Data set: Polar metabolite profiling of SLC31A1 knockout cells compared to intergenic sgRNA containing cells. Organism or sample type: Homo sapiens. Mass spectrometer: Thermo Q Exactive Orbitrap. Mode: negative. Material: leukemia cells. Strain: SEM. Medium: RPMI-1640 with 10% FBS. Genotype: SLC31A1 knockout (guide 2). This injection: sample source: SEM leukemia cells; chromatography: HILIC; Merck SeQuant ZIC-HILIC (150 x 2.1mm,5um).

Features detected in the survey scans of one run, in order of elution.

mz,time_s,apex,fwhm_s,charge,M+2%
211.025,660,2.2e5,12,-,-
516.973,660,1.7e5,8,-,-
545.967,660,1.7e5,14,-,-
241.035,660,1.4e5,29,-,-
625.937,660,1.1e5,8,-,-
705.972,661,3.5e5,14,-,-
167.035,661,1.7e5,12,-,-
90.971,661,1.6e5,71,-,-
392.903,661,1.4e5,9,-,-
565.957,661,1.3e5,9,-,-
426.022,663,8.6e5,15,-,-
185.009,663,5.0e5,12,-,-
108.004,663,4.9e5,21,-,-
153.992,663,2.4e5,9,-,-
289.033,663,2.3e5,12,-,-
727.957,663,1.6e5,13,-,-
123.045,663,1.3e5,24,-,-
286.970,663,1.1e5,23,-,-
346.056,663,1.1e5,21,-,-
229.035,664,1.4e6,10,1,-
305.051,664,9.1e5,10,-,-
394.992,664,1.5e5,12,-,-
158.925,664,1.3e5,10,-,-
139.040,664,1.2e5,19,-,-
146.010,664,9.8e4,9,-,-
197.977,665,6.6e5,34,-,-
245.030,665,3.1e5,14,-,-
335.007,665,1.6e5,15,-,-
394.938,665,1.5e5,5,-,-
315.036,665,1.3e5,17,-,-
119.035,666,8.6e5,12,-,-
149.009,666,5.9e5,10,-,-
198.004,666,5.7e5,15,1,-
433.043,666,2.0e5,12,-,-
295.067,666,1.7e5,15,-,-
201.004,666,1.4e5,13,-,-
214.985,666,1.0e5,81,-,-
194.906,666,9.7e4,6,-,-
311.062,667,3.6e5,16,-,-
146.994,667,2.6e5,8,-,-
